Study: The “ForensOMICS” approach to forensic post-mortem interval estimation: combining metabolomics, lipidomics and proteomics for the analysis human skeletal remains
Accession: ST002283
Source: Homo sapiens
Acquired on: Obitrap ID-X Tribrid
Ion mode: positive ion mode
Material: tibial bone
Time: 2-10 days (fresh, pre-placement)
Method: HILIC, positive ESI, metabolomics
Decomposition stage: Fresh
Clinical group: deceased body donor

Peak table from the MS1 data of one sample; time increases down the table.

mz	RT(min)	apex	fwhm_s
415.2539	2.61	3.7e5	5
325.2264	2.61	3.4e5	2
369.2259	2.61	3.4e5	4
211.1434	2.61	3.3e5	3
123.0436	2.61	3.0e5	3
335.1703	2.61	2.9e5	3
430.3882	2.61	2.8e5	3
760.5812	2.61	2.7e5	3
758.5668	2.61	2.6e5	3
256.1649	2.61	2.4e5	3
239.1379	2.61	2.3e5	3
429.2701	2.61	2.3e5	2
450.3205	2.61	2.3e5	3
244.1535	2.61	2.2e5	3
364.2685	2.61	2.2e5	3
116.0702	2.61	2.1e5	3
312.1907	2.61	2.1e5	3
404.2636	2.61	2.1e5	3
500.3069	2.61	2.1e5	2
344.1809	2.61	1.9e5	4
227.1020	2.61	1.8e5	4
355.1968	2.61	1.7e5	4
353.2315	2.61	1.6e5	4
385.2076	2.61	1.6e5	3
268.1283	2.61	1.6e5	3
474.2899	2.61	1.5e5	2
449.2753	2.61	1.5e5	4
349.2002	2.61	1.4e5	3
169.0854	2.61	1.4e5	2
785.5027	2.61	1.4e5	3
784.5826	2.61	1.4e5	3
299.1989	2.61	1.3e5	2
128.0701	2.61	1.2e5	5
241.1174	2.61	1.2e5	5
211.1071	2.61	1.2e5	6
185.1278	2.61	1.2e5	3
364.1853	2.61	1.2e5	5
341.1809	2.61	1.2e5	5
142.0858	2.61	1.1e5	5
167.1174	2.61	1.1e5	4
342.2014	2.61	1.1e5	5
397.2438	2.61	1.1e5	4
428.3726	2.61	1.0e5	2
230.1380	2.61	1.0e5	4
189.1226	2.61	9.4e4	5
283.1644	2.61	9.4e4	3
352.1844	2.61	9.4e4	3
154.0858	2.61	9.4e4	3
315.1934	2.61	8.9e4	3
226.1431	2.61	8.9e4	4
199.1435	2.61	8.7e4	3
386.2383	2.61	8.4e4	4
347.2420	2.61	8.4e4	2
270.1691	2.61	8.3e4	4
120.0803	2.61	8.2e4	4
427.2540	2.61	8.2e4	3
369.2125	2.61	8.2e4	5
151.0748	2.61	8.0e4	3
375.2162	2.61	7.8e4	3
355.2334	2.61	7.7e4	2
385.2211	2.61	7.5e4	2
140.0702	2.61	7.0e4	2
256.1535	2.61	6.9e4	8
296.1595	2.61	6.7e4	5
366.1634	2.61	6.6e4	6
313.1754	2.61	6.2e4	3
261.1225	2.61	6.0e4	3
181.1329	2.61	5.8e4	5
255.1331	2.61	5.6e4	2
356.3516	2.62	2.5e5	3
357.3468	2.62	1.6e5	3
315.2021	2.62	1.3e5	3
256.1284	2.62	1.3e5	6
152.0701	2.62	1.1e5	6
228.1223	2.62	8.1e4	3
356.1122	2.62	8.0e4	3
200.1275	2.62	7.9e4	6
268.1533	2.62	5.4e4	5
325.1998	2.62	5.3e4	5
173.4592	2.63	2.9e5	5
409.2193	2.63	1.9e5	6
146.9798	2.63	1.7e5	27
330.3356	2.63	1.4e5	3
317.2577	2.63	1.2e5	3
173.1279	2.63	1.2e5	4
230.1491	2.63	9.6e4	3
350.2317	2.63	9.2e4	2
267.1697	2.63	7.6e4	5
459.2792	2.63	7.6e4	3
121.9657	2.63	7.3e4	26
365.1568	2.63	6.5e4	3
297.2414	2.63	5.8e4	10
306.2418	2.64	3.5e5	3
481.2610	2.64	2.5e5	4
243.1331	2.64	2.0e5	8
215.1383	2.64	1.4e5	9
111.0549	2.64	1.2e5	3
497.2349	2.64	1.1e5	3
371.1919	2.64	9.4e4	3
553.1176	2.64	9.3e4	3
346.3310	2.64	7.3e4	2
266.1102	2.64	7.3e4	2
400.2541	2.64	6.4e4	3
130.0858	2.64	5.5e4	10
173.4613	2.65	2.6e5	7
333.2526	2.65	1.9e5	3
298.1752	2.65	1.6e5	8
141.0654	2.65	1.4e5	3
401.2388	2.65	1.4e5	4
174.1119	2.65	1.4e5	4
383.2283	2.65	1.3e5	6
107.0699	2.65	9.9e4	4
259.1279	2.65	9.5e4	3
318.2993	2.65	9.5e4	2
423.2212	2.65	9.1e4	5
254.1127	2.65	8.7e4	8
383.2049	2.65	7.3e4	5
272.1234	2.65	7.1e4	5
281.1100	2.65	6.9e4	3
251.1843	2.65	6.9e4	3
256.1899	2.65	6.3e4	3
337.1843	2.65	6.0e4	3
227.2110	2.65	5.2e4	3
146.0595	2.66	3.5e5	3
290.2680	2.66	3.2e5	4
392.7482	2.66	3.0e5	4
294.1050	2.66	2.8e5	3
284.2058	2.66	2.4e5	3
370.7352	2.66	2.3e5	2
410.1660	2.66	2.0e5	3
525.2868	2.66	1.9e5	5
115.0861	2.66	1.8e5	3
494.1116	2.66	1.6e5	2
233.0779	2.66	1.6e5	3
296.1030	2.66	1.5e5	3
308.1208	2.66	1.5e5	3
129.1018	2.66	1.5e5	6
581.1483	2.66	1.4e5	3
166.0857	2.66	1.3e5	4
171.1122	2.66	1.0e5	6
569.3124	2.66	8.9e4	3
613.3387	2.66	8.2e4	5
139.0861	2.66	7.7e4	10
230.2471	2.67	7.4e4	3
146.0806	2.67	5.5e4	3
274.2731	2.68	2.4e5	4
186.0754	2.68	1.5e5	5
323.1684	2.68	8.5e4	5
132.1014	2.69	2.9e5	5
311.1681	2.69	2.2e5	3
143.0810	2.69	1.7e5	6
316.1857	2.69	1.6e5	5
229.1539	2.69	1.5e5	8
601.2807	2.69	1.4e5	3
338.1676	2.69	1.3e5	5
175.1071	2.69	1.2e5	4
414.7608	2.69	1.2e5	5
301.2840	2.69	1.2e5	2
301.1860	2.69	9.3e4	5
357.1761	2.69	6.9e4	5
798.4984	2.69	5.5e4	4
225.1226	2.70	3.7e5	4
828.5135	2.70	2.7e5	5
872.5397	2.70	2.7e5	4
242.1491	2.70	2.2e5	4
916.5648	2.70	2.2e5	4
265.1150	2.70	1.8e5	4
186.1483	2.70	1.1e5	4
280.2262	2.70	9.4e4	3
438.3779	2.70	8.9e4	3
411.2220	2.70	8.0e4	4
436.7741	2.70	7.0e4	4
771.0487	2.70	6.9e4	10
277.1901	2.70	6.5e4	3
226.1180	2.70	6.1e4	3
594.9447	2.70	6.1e4	14
279.1440	2.70	6.0e4	6
324.1154	2.70	5.3e4	4
320.1210	2.70	5.3e4	5
755.5284	2.71	3.2e5	6
824.4819	2.71	2.8e5	4
835.5831	2.71	2.5e5	2
960.5918	2.71	2.2e5	2
904.6896	2.71	1.9e5	6
494.8105	2.71	1.9e5	10
857.5953	2.71	1.8e5	3
860.6632	2.71	1.7e5	10
521.2556	2.71	1.5e5	3
428.2480	2.71	1.4e5	5
252.1311	2.71	1.4e5	8
734.5189	2.71	1.4e5	3
298.1387	2.71	1.3e5	8
832.6323	2.71	1.2e5	6
640.5342	2.71	1.2e5	17
159.0759	2.71	1.1e5	4
879.6093	2.71	1.0e5	9
596.5078	2.71	9.9e4	3
749.0362	2.71	9.5e4	4
744.5814	2.71	9.5e4	2
552.4814	2.71	9.2e4	4
377.2327	2.71	8.8e4	2
477.2295	2.71	8.6e4	3
593.0870	2.71	8.2e4	5
386.2385	2.71	8.1e4	7
843.5803	2.71	8.0e4	8
636.4426	2.71	7.9e4	2
700.5544	2.71	7.4e4	4
189.0517	2.71	7.4e4	2
368.7198	2.71	7.2e4	2
244.2263	2.71	7.1e4	2
817.6408	2.71	6.8e4	6
570.4559	2.71	6.7e4	13
424.2183	2.71	6.5e4	6
367.1960	2.71	6.5e4	5
877.6624	2.71	5.8e4	8
524.3725	2.71	5.0e4	6
399.2456	2.72	3.1e5	4
182.1897	2.72	1.5e5	3
390.7327	2.72	1.4e5	4
412.7454	2.72	1.3e5	4
278.1468	2.72	9.5e4	5
253.1153	2.72	6.4e4	10
257.2215	2.72	6.4e4	4
314.2679	2.74	2.7e5	5
198.1271	2.74	1.4e5	3
256.1647	2.74	1.4e5	5
239.1381	2.74	1.2e5	5
279.1306	2.74	1.1e5	9
868.5076	2.74	1.0e5	4
305.2213	2.74	9.9e4	3
110.0596	2.74	9.6e4	5
144.0650	2.74	9.1e4	4
140.0701	2.74	8.5e4	6
167.1173	2.74	7.7e4	4
198.1118	2.74	6.5e4	4
434.7583	2.74	6.4e4	2
622.4382	2.74	6.3e4	14
518.3152	2.74	5.2e4	12
465.2842	2.75	2.1e5	4
487.2976	2.75	1.4e5	4
330.1648	2.75	9.2e4	4
680.4772	2.75	7.9e4	21
509.3097	2.75	7.5e4	4
508.4556	2.75	6.2e4	21
355.1965	2.75	5.0e4	11
349.2477	2.76	1.5e5	3
155.1537	2.76	1.1e5	3
286.1752	2.76	9.1e4	4
216.1951	2.76	5.2e4	3
123.0548	2.77	3.1e5	3
153.1380	2.77	1.6e5	4
170.9692	2.77	1.4e5	4
367.2687	2.77	1.3e5	26
640.7368	2.77	1.1e5	7
512.4137	2.77	1.0e5	3
924.1364	2.77	9.3e4	6
964.7103	2.77	8.7e4	11
844.0823	2.77	8.0e4	12
537.5337	2.77	7.4e4	8
442.2293	2.77	7.3e4	2
496.4196	2.77	7.0e4	9
921.6882	2.77	6.9e4	11
318.9494	2.77	6.3e4	3
554.3923	2.77	6.1e4	4
583.4083	2.77	6.1e4	12
266.1377	2.77	6.0e4	5
612.5026	2.77	5.9e4	7
113.0704	2.77	5.9e4	4
242.1127	2.77	5.7e4	9
452.3936	2.77	5.7e4	13
316.1493	2.77	5.5e4	3
534.3861	2.77	5.4e4	5
866.0941	2.77	5.1e4	7
108.0803	2.78	9.1e4	3
196.1074	2.78	5.9e4	3
199.1071	2.79	3.0e5	6
173.0915	2.79	2.1e5	4
398.2024	2.79	7.1e4	4
414.3207	2.79	5.9e4	5
231.1332	2.79	5.6e4	7
111.0912	2.79	5.3e4	9
166.0857	2.80	3.4e5	5
227.1382	2.80	2.3e5	6
120.0803	2.80	1.9e5	4
209.0913	2.80	1.4e5	4
413.2387	2.80	9.1e4	6
449.6230	2.80	7.7e4	6
209.1278	2.80	7.0e4	6
272.0995	2.80	5.1e4	3
427.3884	2.80	2.6e5	3
185.1278	2.80	1.6e5	4
167.1061	2.80	1.5e5	6
309.1547	2.80	9.4e4	9
290.2066	2.80	7.7e4	5
381.2126	2.80	6.5e4	31
800.5571	2.80	5.8e4	5
166.1220	2.80	5.2e4	5
278.1741	2.81	2.1e5	6
173.4588	2.81	1.8e5	5
357.1760	2.81	1.5e5	4
197.0914	2.81	1.4e5	5
215.1383	2.81	1.2e5	5
416.2133	2.81	8.1e4	4
458.9572	2.81	7.4e4	4
379.1584	2.81	7.1e4	4
486.2909	2.81	6.7e4	5
174.1483	2.81	6.7e4	3
302.1700	2.81	6.6e4	5
259.1068	2.81	6.0e4	2
240.1333	2.81	5.9e4	5
427.2541	2.81	5.6e4	4
310.1751	2.81	5.5e4	4
524.4504	2.81	5.2e4	17
229.1175	2.81	5.0e4	7
324.1531	2.81	5.0e4	6
480.4244	2.81	5.0e4	9
116.0701	2.82	1.4e5	9
226.0112	2.82	1.2e5	4
169.0966	2.82	5.9e4	5
242.1491	2.83	1.2e5	5
298.1534	2.83	1.1e5	4
255.1330	2.83	9.5e4	9
164.0925	2.83	8.5e4	2
172.1326	2.83	6.0e4	2
159.1123	2.83	5.1e4	6
487.9736	2.84	7.6e4	5
479.6424	2.85	2.7e5	5
410.1702	2.85	2.2e5	5
507.2433	2.85	1.6e5	4
479.9766	2.85	1.1e5	6
277.1150	2.85	6.8e4	8
125.0705	2.85	5.8e4	15
254.1490	2.85	5.2e4	5
284.1594	2.86	2.3e5	5
250.1152	2.86	1.6e5	3
184.1074	2.86	1.5e5	8
563.7355	2.86	1.4e5	4
121.0431	2.86	1.4e5	2
370.2946	2.86	1.2e5	22
210.1229	2.86	1.2e5	6
539.3821	2.86	1.1e5	6
624.4538	2.86	1.1e5	19
280.1259	2.86	1.1e5	3
212.1385	2.86	8.6e4	3
502.6490	2.86	7.5e4	4
597.7492	2.86	7.4e4	9
279.2307	2.86	7.2e4	14
251.1844	2.86	7.0e4	55
458.6226	2.86	6.9e4	5
722.5073	2.86	6.6e4	2
466.2916	2.86	6.6e4	4
616.9574	2.86	6.2e4	11
607.7622	2.86	5.5e4	13
280.0954	2.86	5.3e4	4
204.1223	2.87	3.6e5	4
405.2739	2.87	7.7e4	5
323.1681	2.88	2.1e5	5
301.1859	2.88	7.9e4	6
238.1154	2.89	3.2e5	9
268.1533	2.89	1.0e5	4
224.0999	2.89	7.1e4	4
369.1764	2.89	6.1e4	9
219.1735	2.90	2.9e5	5
303.2016	2.90	2.2e5	5
173.4617	2.90	1.7e5	6
524.0024	2.90	1.7e5	5
174.1119	2.90	1.4e5	4
167.1061	2.90	1.4e5	4
239.0995	2.90	1.3e5	8
248.1020	2.90	1.2e5	3
183.1121	2.90	1.1e5	7
471.7943	2.90	1.0e5	7
286.2367	2.90	1.0e5	8
276.1544	2.90	9.4e4	3
142.0493	2.90	9.3e4	3
198.1229	2.90	8.7e4	10
225.1338	2.90	8.5e4	3
312.1543	2.90	7.9e4	8
778.5450	2.90	7.6e4	4
568.4766	2.90	7.3e4	14
259.1643	2.90	6.7e4	5
471.2916	2.90	6.6e4	4
282.1428	2.90	6.4e4	13
880.6117	2.90	5.8e4	7
202.1178	2.90	5.7e4	3
391.1585	2.90	5.7e4	3
648.3776	2.90	5.5e4	3
247.1157	2.90	5.5e4	3
311.1025	2.90	5.1e4	3
532.3328	2.90	5.1e4	4
409.2053	2.90	5.0e4	4
399.3574	2.91	2.5e5	4
139.1225	2.91	1.4e5	6
199.0706	2.91	1.3e5	3
114.0545	2.91	9.6e4	5
269.0524	2.91	7.5e4	3
142.0857	2.91	7.4e4	6
338.1679	2.91	6.2e4	5
130.0858	2.92	1.7e5	3
236.0634	2.92	5.0e4	2
